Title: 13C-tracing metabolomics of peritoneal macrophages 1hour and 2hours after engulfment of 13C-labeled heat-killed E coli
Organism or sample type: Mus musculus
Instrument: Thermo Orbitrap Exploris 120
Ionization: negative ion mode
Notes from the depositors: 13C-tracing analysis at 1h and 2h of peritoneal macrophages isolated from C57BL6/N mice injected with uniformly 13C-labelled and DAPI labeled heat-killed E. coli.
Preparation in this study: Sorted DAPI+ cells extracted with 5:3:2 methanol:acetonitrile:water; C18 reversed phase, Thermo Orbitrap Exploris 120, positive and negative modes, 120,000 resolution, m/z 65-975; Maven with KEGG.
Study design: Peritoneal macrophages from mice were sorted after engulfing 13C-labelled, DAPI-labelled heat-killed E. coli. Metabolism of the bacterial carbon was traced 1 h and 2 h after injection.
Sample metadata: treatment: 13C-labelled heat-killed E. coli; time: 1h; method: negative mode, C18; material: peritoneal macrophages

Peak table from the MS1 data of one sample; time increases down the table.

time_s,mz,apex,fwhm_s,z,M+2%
155,405.286,1.8e5,6,-,-
155,255.088,1.6e5,6,-,-
155,82.972,1.6e5,4,-,-
155,437.305,1.5e5,4,-,-
155,823.646,1.1e5,2,-,-
155,288.072,1.0e5,2,-,-
155,237.099,1.0e5,4,-,-
155,415.211,1.9e5,2,-,-
155,641.573,1.4e5,4,-,-
156,586.532,1.2e5,2,-,-
156,772.529,1.2e5,4,-,-
156,554.346,1.1e5,4,-,-
156,365.251,5.9e5,6,-,-
156,241.217,2.6e5,2,-,-
156,72.993,2.0e5,2,-,-
156,127.341,1.4e5,5,-,-
156,148.994,1.4e5,3,-,-
156,540.330,1.2e5,8,-,-
156,405.304,1.2e5,5,-,-
156,763.532,1.2e5,2,-,-
156,566.248,1.1e5,3,-,-
156,752.559,1.1e5,3,-,-
156,518.263,1.0e5,6,-,-
156,536.406,1.0e5,1,-,-
156,688.492,9.0e4,2,-,-
156,99.926,3.8e5,7,-,-
156,160.937,2.1e5,4,-,-
156,822.559,2.0e5,4,-,-
156,331.284,1.6e5,13,-,-
156,778.576,1.5e5,3,-,-
156,375.281,1.3e5,1,-,-
156,382.263,1.0e5,3,-,-
156,737.516,9.9e4,1,-,-
156,378.301,9.1e4,3,-,-
157,340.203,2.6e5,2,-,-
157,750.544,2.5e5,2,-,-
157,65.260,2.1e5,53,-,-
157,430.215,1.9e5,18,-,-
157,685.463,1.6e5,5,-,-
157,338.237,1.5e5,4,-,-
